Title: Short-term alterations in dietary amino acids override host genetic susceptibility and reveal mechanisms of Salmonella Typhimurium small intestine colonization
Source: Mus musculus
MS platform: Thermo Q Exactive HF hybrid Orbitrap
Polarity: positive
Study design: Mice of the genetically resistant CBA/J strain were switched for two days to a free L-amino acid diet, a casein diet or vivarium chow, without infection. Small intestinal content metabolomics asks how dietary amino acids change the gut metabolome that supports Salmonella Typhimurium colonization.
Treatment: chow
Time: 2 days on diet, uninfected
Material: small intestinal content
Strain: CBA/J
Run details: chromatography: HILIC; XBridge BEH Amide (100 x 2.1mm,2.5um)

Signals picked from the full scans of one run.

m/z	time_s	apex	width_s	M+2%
334.1606	461	1.2e6	12	-
431.2248	461	4.9e5	5	-
302.1346	461	4.8e5	6	-
304.1502	462	8.6e5	5	-
373.2808	462	1.2e6	5	-
245.1132	462	9.8e5	9	-
345.1764	462	4.6e5	5	-
306.1658	462	4.3e5	4	-
258.1102	462	1.2e6	5	-
387.1871	462	6.0e5	6	11
870.4464	462	4.5e5	5	-
162.0761	463	1.4e6	17	-
435.7270	463	6.9e5	4	-
346.1107	463	3.8e5	4	-
229.1184	463	2.0e6	14	-
314.0844	463	3.8e5	16	-
243.1452	463	5.5e5	8	-
227.1026	463	1.9e6	18	-
286.1509	463	9.8e5	5	-
548.2492	463	4.3e5	5	-
173.0922	464	1.8e6	9	-
450.1604	464	8.5e5	5	-
330.1405	464	4.4e5	6	-
232.1292	464	4.0e5	5	-
358.1347	465	4.1e5	7	18
274.0920	465	8.0e5	18	-
614.3005	465	5.6e5	7	-
679.3018	465	4.6e5	5	-
362.1555	465	2.3e6	11	-
816.4820	465	6.6e5	5	-
224.1129	466	2.8e6	14	-
657.3199	466	1.4e6	5	7
256.1290	466	6.4e5	8	-
226.1186	467	1.1e6	18	-
705.4289	467	8.0e5	5	10
174.0761	467	3.9e5	4	-
323.1270	467	8.9e5	8	-
390.1979	468	3.8e5	5	-
490.2636	468	4.4e5	5	-
614.3868	468	4.4e5	4	-
